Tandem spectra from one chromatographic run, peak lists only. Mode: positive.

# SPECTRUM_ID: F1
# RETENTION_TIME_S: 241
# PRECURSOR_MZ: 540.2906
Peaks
455.2245=70
453.2417=115
325.1855=105
325.1501=290
297.1532=371
277.1164=75
229.1518=86
212.1018=131
201.1228=395
174.1321=83
173.1292=999
166.0871=100
129.1053=71
120.0832=99

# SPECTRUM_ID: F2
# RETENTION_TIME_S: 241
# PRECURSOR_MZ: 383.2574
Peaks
346.2155=114
318.2246=112
305.2084=141
304.7136=334
304.2129=999
264.1124=176
240.1228=89
227.1745=87
204.1614=127
186.1500=97
176.0724=79
158.1559=104
120.0835=115
83.0520=97

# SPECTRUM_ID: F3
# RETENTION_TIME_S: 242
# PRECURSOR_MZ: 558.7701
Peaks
558.7668=999
510.2398=70
509.7399=95
509.2412=88
500.7289=72
386.6805=84
316.1278=63
314.1648=71
263.1386=101
243.1344=130
242.1549=119
229.1542=105
185.1643=74
159.0922=66

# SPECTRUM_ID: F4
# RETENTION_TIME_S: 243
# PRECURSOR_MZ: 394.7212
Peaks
356.2141=156
302.1347=999
284.1246=143
279.1660=174
225.1343=139
199.1796=151
197.1297=138
173.0914=796
166.0835=237
155.0823=132
145.0970=548
132.1049=216
120.0810=375
86.1006=477

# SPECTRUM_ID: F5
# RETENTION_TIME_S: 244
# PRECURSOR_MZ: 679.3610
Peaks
679.3588=999
677.3885=167
676.3216=134
605.8198=204
596.8275=329
564.3128=145
350.1718=143
349.1450=223
313.1530=180
263.1381=543
230.1612=136
217.1192=206
215.1389=213
120.0820=225

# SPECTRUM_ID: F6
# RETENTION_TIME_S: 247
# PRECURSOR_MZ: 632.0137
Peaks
632.0134=999
630.3412=174
598.1677=133
596.3422=110
498.2804=128
417.2533=136
271.1795=123
263.1399=168
243.1322=150
230.1586=146
229.1540=218
159.0887=131
147.1170=118
136.0772=153

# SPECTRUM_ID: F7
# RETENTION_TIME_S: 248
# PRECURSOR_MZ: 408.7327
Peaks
315.1607=168
300.1783=169
297.1604=300
287.1682=146
272.1747=999
269.1583=209
256.1516=224
255.1476=145
227.1514=176
200.1468=185
184.0763=149
159.0928=360
130.0656=225
120.0838=174

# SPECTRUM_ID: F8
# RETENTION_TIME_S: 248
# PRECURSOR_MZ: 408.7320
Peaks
400.2559=146
358.7156=130
300.1681=129
287.1663=272
273.1727=280
272.1738=999
269.1569=161
255.1485=333
171.0662=162
170.0594=154
159.0913=498
130.0670=178
90.0586=170
86.1002=441

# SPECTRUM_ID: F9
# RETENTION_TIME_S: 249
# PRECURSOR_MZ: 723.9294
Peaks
723.9308=404
597.3209=89
542.7631=98
510.8224=100
510.3212=360
509.8137=435
430.2359=119
429.2338=647
425.7683=112
401.2334=224
317.1503=261
316.1487=999
230.1567=131
229.1535=924

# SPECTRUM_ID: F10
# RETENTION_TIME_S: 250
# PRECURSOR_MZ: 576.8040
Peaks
576.8011=226
565.3127=99
564.3127=264
476.2090=133
417.2458=130
362.2050=172
300.1522=153
288.2018=138
248.1468=73
247.1417=355
230.0762=88
220.1522=115
219.1483=999
120.0835=578

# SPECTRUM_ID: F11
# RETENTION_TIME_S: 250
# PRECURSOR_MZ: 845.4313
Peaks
845.4290=999
843.8694=351
843.6373=274
843.5383=133
843.3676=318
843.1254=744
842.9142=106
787.9213=109
778.7540=98
752.1392=103
558.8609=120
416.2538=200
415.2543=153
341.2173=116

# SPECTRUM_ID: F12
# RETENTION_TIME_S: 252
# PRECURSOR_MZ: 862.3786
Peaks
862.3724=97
860.8773=999
860.6275=394

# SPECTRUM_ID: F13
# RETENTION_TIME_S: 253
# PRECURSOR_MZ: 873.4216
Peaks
870.6138=159
756.3340=219
644.2602=181
643.2581=608
574.2296=144
573.2162=327
572.2175=999
502.1748=254
501.1844=957
473.1830=281
389.1055=152
388.0941=380
370.0851=197
227.0967=133

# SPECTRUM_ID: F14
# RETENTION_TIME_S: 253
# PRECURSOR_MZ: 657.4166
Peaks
657.4117=999
526.3152=300
440.2755=183
414.2379=155
413.2445=468
385.2410=230
342.2177=183
341.2163=228
300.1559=287
239.1013=283
229.1204=187
227.1775=269
182.0800=205
120.0830=148

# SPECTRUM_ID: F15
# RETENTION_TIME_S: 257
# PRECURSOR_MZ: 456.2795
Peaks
442.2703=86
371.2152=71
370.2064=286
353.1812=92
314.2052=158
311.1711=59
242.1484=311
240.0941=124
230.1562=134
229.1539=999
201.1234=259
174.1310=72
173.1297=524
86.1020=60

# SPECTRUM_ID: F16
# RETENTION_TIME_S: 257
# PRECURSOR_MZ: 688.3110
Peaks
558.2128=276
557.2158=508
529.2178=553
371.1359=545
343.1403=230
318.1799=504
318.1262=318
302.1577=201
301.1528=524
295.1403=141
290.1324=296
240.0976=672
159.0929=999
132.0819=147

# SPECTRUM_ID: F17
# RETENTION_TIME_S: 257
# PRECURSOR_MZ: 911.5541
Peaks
911.5542=311
685.4093=85
684.4083=257
683.4058=999
666.3795=83
665.3893=245
655.4060=123
571.3210=75
570.3245=360
552.3115=96
453.2840=66
370.2040=126
242.1450=83
229.1582=105

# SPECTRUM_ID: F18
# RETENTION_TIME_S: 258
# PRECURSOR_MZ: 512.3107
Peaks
510.3808=176
509.3201=105
486.2514=264
425.2988=148
398.2857=102
395.1937=105
355.1748=103
295.1763=102
284.1869=96
284.1220=999
268.1660=117
257.1285=180
213.1116=97
203.1373=365

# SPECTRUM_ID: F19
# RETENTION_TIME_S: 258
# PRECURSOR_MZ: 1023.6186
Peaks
1023.6201=999
1011.7822=47
1001.6891=44
995.5349=38
852.8530=52
798.4930=49
784.3853=43
744.6724=43
726.0618=39
482.2950=36
371.1360=48
279.1352=36
250.1182=36
205.0925=42

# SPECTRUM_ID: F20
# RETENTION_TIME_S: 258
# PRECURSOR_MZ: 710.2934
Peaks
710.2912=999
696.3806=92
598.2014=132
597.2090=350
579.1842=103
405.1880=97
365.1350=135
244.1395=92
234.1303=103
229.1526=112
215.1387=142
201.1262=118
187.1532=106
166.0920=96

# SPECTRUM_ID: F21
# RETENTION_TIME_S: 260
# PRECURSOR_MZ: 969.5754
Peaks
969.5775=846
967.5040=113
966.4874=70
963.3856=77
904.8001=61
855.4099=103
852.4883=91
848.6856=60
744.4099=114
743.4108=373
643.2617=62
548.2783=164
547.2864=999
395.3016=61

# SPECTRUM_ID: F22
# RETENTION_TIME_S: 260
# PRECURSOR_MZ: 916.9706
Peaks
916.9684=504
915.3881=588
914.5515=256
914.3662=280
913.5056=294
913.4220=313
912.5936=287
861.0966=327
843.6617=368
685.3340=999
656.6807=251
615.2632=306
556.2131=289
442.2469=289

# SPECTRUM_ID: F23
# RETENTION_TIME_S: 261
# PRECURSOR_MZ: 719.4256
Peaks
719.4222=492
717.4218=265
572.3329=571
571.3286=932
570.3577=274
554.2944=237
544.3296=227
472.2524=999
440.2857=237
360.1728=201
359.1746=931
358.2127=234
263.1389=181
246.0923=455

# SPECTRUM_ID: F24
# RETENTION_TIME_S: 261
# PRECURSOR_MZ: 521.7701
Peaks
355.1535=190
320.1340=119
315.1782=102
314.1454=103
302.1643=131
279.1623=135
267.1357=198
264.1385=125
263.1394=392
249.1241=149
229.1519=280
132.1031=115
129.1030=121
120.0828=999

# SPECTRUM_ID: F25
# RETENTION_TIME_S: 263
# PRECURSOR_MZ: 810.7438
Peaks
808.5656=157
773.8888=136
693.3362=139
684.3953=999
667.3578=129
656.3951=227
571.3089=608
553.2966=134
475.2733=195
475.2186=125
474.2824=138
341.2182=303
245.1873=246
223.1063=138

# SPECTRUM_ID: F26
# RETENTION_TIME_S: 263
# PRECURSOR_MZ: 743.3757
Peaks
743.3772=999
725.3730=114
679.3871=145
584.2904=94
581.4057=127
580.2447=97
576.3094=95
569.2938=122
550.2874=149
510.3629=178
465.2173=260
426.1902=106
318.1793=120
246.0970=91

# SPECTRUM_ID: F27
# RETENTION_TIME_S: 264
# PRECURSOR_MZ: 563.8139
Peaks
510.2574=733
481.2470=619
449.2359=665
397.2378=835
312.1477=999
302.1679=572
254.1593=884
245.1284=656
225.1264=579
197.1296=807
187.1067=659
155.1178=612
110.0735=609
86.1022=869

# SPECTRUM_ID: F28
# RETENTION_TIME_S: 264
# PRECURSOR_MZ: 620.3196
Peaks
620.3179=134
612.3096=114
611.3006=113
564.3160=154
563.2339=109
415.2322=109
334.1761=147
303.1522=275
302.1467=999
263.1169=104
235.1085=316
229.1201=214
208.1175=120
120.0847=152

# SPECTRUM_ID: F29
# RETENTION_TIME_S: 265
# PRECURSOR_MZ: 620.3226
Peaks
620.3198=408
611.8025=143
565.3098=74
564.3167=396
554.7740=93
546.2206=77
503.7776=99
503.2642=139
342.2011=80
334.1764=201
302.1494=333
235.1064=594
207.1145=999
136.0651=99

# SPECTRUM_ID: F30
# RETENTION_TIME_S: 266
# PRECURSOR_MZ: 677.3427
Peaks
677.3416=813
668.8344=150
576.8049=166
565.3132=141
564.3156=416
448.2201=343
417.2439=195
349.1496=999
332.1288=156
331.1393=357
321.1534=149
202.0826=655
174.0884=338
120.0839=352

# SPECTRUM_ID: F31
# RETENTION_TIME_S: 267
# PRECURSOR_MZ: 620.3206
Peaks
620.3183=505
565.3152=132
564.3099=275
563.2328=103
555.2614=116
554.7726=118
417.2369=111
334.1751=259
329.1420=125
288.2040=94
236.1093=148
235.1079=999
208.1173=165
207.1144=779

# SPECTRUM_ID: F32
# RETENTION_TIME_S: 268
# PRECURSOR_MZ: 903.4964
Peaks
903.4968=999
843.9805=61
683.4091=70
633.3699=84
588.3392=220
560.3494=60
489.2595=82
478.2740=106
477.2661=324
442.2729=72
441.2671=206
413.2805=69
342.1958=191
213.1614=76

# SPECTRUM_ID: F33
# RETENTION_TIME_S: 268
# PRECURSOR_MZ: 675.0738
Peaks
672.3058=285
668.8360=314
668.3345=353
643.4103=435
565.3154=381
564.3114=692
449.2229=295
448.2190=389
349.1501=999
331.1384=604
300.1658=307
202.0828=637
174.0925=285
120.0852=504

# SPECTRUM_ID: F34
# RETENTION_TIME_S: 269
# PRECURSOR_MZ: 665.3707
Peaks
615.2778=164
591.3472=228
588.7993=203
488.2234=154
444.2544=165
443.2453=392
428.2915=437
312.1545=152
231.1731=186
213.0853=157
212.0994=246
201.1236=420
174.1317=203
173.1276=999

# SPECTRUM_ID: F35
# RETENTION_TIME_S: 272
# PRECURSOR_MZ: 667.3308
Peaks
665.7142=82
665.3777=194
645.8431=120
591.3484=343
589.3033=79
442.2723=159
429.2867=122
428.2874=312
288.1573=105
270.1438=85
201.1224=614
174.1356=100
173.1313=999
136.0769=85

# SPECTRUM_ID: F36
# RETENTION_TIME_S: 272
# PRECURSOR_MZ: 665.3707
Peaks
659.0342=97
592.3473=119
591.3475=336
587.3206=127
443.7501=144
442.2627=116
429.2946=94
428.2839=373
212.1032=107
201.1234=428
174.1302=137
173.1304=999
169.0987=80
86.1002=155

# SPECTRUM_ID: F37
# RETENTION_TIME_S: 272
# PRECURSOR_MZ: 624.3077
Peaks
624.3146=131
622.0277=999
540.0019=72
501.2670=53
490.2537=54
336.7083=60
283.1113=54
249.1156=67
247.1107=771
215.1428=62
213.1572=110
187.1427=96
185.1651=268
116.0743=56

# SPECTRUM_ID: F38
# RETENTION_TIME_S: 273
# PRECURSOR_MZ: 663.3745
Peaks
659.7019=94
645.8379=119
591.3641=261
589.2944=147
486.8103=103
428.2861=354
271.1409=111
229.1574=99
202.1279=105
201.1223=419
198.1322=96
173.1287=999
136.0817=151
86.1034=130

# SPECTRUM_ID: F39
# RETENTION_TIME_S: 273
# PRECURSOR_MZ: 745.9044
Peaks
744.3640=243
743.8641=674
743.3640=695
742.8618=999
734.3568=117
733.8574=115
564.3139=195
480.1960=130
462.1782=151
333.1206=329
315.1097=101
288.1970=107
246.0908=330
104.0564=124

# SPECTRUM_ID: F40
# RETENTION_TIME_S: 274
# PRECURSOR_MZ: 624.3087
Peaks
624.3005=85
622.0242=999
501.2515=40
487.2564=42
358.2056=46
328.1831=73
249.1052=68
248.1116=116
247.1110=576
213.1581=59
185.1633=108
136.0778=56

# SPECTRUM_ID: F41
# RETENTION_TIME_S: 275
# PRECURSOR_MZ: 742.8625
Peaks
742.8651=999
734.8454=163
677.3953=206
564.3088=461
562.2459=179
480.1883=152
462.1754=218
417.2419=163
333.1248=401
288.2013=160
246.0912=672
219.1558=162
201.0689=199
104.0528=230

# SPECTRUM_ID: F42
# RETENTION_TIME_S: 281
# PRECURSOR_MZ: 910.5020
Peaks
683.3414=130
682.3519=180
654.3553=170
584.2983=109
583.2922=197
488.2363=117
487.2391=327
486.2305=999
458.2334=264
426.2705=107
425.2743=512
373.1505=252
229.1565=658
169.1326=263

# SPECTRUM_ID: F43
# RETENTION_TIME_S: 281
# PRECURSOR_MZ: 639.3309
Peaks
637.3065=116
634.3118=94
598.6348=147
573.3302=135
562.9585=120
562.6207=181
496.2364=109
473.3108=120
229.1552=999
228.1290=110
205.0996=104
187.0901=97
161.0980=94
86.0938=103

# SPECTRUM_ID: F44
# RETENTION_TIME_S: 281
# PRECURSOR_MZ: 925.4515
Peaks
923.0134=383
922.0128=999

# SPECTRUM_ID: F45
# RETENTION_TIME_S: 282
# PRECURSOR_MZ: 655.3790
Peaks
622.3468=356
572.3282=220
571.3253=726
543.3304=200
509.2714=340
472.2558=637
458.2373=198
443.2726=213
442.2654=999
359.1727=759
341.2168=188
325.1809=277
246.0916=429
212.1024=443

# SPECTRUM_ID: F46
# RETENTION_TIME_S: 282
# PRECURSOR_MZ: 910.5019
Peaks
683.3552=182
682.3587=555
655.3525=156
654.3591=485
583.2869=484
519.0759=117
487.2398=182
486.2309=999
458.2375=599
425.2745=375
373.1481=198
229.1609=444
197.1287=135
169.1335=393

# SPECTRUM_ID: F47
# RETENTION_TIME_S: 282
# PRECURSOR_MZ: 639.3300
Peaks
636.3387=101
613.3158=135
562.6141=135
485.0496=94
445.3063=95
383.2094=92
361.1083=106
330.2144=93
267.1561=117
229.1546=999
170.1018=109
132.1078=104
120.0810=148
113.1092=124

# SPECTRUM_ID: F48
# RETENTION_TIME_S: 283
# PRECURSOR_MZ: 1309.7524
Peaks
1309.7598=999
1307.7310=61
1306.7583=83
1306.7083=113
1027.7642=70
933.5213=83
869.5099=86
868.5079=130
850.4893=130
740.4425=89
739.4324=375
453.1846=55
440.2856=60
337.0989=55

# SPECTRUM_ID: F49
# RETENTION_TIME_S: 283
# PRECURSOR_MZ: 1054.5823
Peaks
1054.5831=999
924.4882=213
923.4917=484
761.4252=324
760.4181=607
661.3488=149
647.3335=192
632.3835=173
631.3828=273
519.2943=171
518.2924=657
490.3054=182
420.2546=98
419.2316=112

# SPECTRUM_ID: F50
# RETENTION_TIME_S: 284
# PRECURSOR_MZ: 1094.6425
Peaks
1094.6447=999
995.5301=64
982.5467=55
919.9670=53
892.2209=57
878.7126=51
867.5060=92
866.5013=238
656.3747=92
628.3773=87
497.3099=83
496.3143=264
382.2413=53
229.1556=92

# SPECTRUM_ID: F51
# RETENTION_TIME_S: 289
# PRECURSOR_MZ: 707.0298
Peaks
704.3511=160
649.3216=114
373.1778=106
345.1535=129
319.1846=95
303.1512=95
302.1588=98
300.1880=238
246.0914=136
243.1309=150
230.1599=172
229.1537=999
118.0919=99
104.0735=130

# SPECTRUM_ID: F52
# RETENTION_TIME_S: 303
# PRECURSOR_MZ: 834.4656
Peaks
834.4634=999
776.4754=117
775.4744=216
775.4200=82
663.3958=79
662.3879=150
564.3199=75
563.3208=224
519.2187=76
451.2459=152
450.2371=460
390.1772=129
322.1478=339
234.1214=232

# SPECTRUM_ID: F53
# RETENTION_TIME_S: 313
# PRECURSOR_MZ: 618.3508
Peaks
608.5339=363
558.0983=369
532.3326=436
523.2256=388
504.7798=382
390.1785=493
344.2487=449
338.1025=353
231.1682=999
209.0900=344
159.0908=366
133.0264=331
120.0814=623
86.1039=423

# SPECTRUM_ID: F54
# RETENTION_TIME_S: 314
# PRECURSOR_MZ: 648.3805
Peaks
646.1521=84
599.3650=76
598.3519=128
486.2672=77
470.2538=125
449.4889=70
428.2435=127
409.1882=74
397.1688=71
383.2255=70
357.1738=143
316.1767=69
315.1640=96
229.1553=999

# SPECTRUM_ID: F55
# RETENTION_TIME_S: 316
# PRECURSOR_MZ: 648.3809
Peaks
644.8661=71
640.3865=69
631.3480=67
598.3606=139
584.3506=69
570.3571=125
486.2614=73
485.2775=176
357.1846=108
342.2489=74
315.1619=119
230.1571=93
229.1548=999
202.0803=83

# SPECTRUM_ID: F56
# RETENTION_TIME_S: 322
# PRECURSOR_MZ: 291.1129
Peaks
284.1873=91
231.2487=82
227.2193=82
218.0570=288
213.0969=126
212.0929=102
211.0865=999
197.0416=574
185.0476=95
183.0981=147
131.0514=291
130.0755=83
103.0564=128
91.0581=87

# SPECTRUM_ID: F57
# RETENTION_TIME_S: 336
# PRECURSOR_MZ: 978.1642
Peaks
976.5505=77
869.5901=79
843.9845=93
832.3639=89
820.0453=90
803.5740=86
796.4579=110
781.9442=94
746.4625=74
692.8531=73
290.2340=78
231.1136=175
230.1119=999
136.0768=80

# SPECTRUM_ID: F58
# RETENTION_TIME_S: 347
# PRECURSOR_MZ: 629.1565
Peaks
629.1552=290
627.2613=43
611.1535=51
454.1290=264
453.1246=999
435.1112=138
431.1214=44

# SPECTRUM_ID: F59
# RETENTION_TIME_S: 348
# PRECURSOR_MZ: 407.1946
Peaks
352.1451=52
345.2523=55
333.1171=103
276.1032=59
210.0842=66
208.0714=58
195.0360=51
190.0491=999
172.0414=235
148.1185=62
138.0428=56
116.0532=67
107.0923=55
98.9765=53

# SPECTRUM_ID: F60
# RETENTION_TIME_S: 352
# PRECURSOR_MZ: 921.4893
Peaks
779.3687=304
735.3801=284
650.3345=287
604.8060=419
536.2564=323
427.2422=291
375.2349=248
373.1876=257
366.1450=319
267.1281=252
261.1439=342
243.1337=999
132.1079=308
102.0600=319

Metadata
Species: Homo sapiens
Acquired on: maXis
Preparation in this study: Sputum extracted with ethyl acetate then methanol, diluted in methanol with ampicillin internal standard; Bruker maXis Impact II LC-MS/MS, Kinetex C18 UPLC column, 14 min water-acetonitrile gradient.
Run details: method: Bruker maXis Impact II, C18 reversed-phase LC-MS/MS; material: sputum; clinical group: cystic fibrosis; extract: ethyl acetate and methanol
Title: Longitudinal CF Sputum Samples
Tags: Cystic Fibrosis
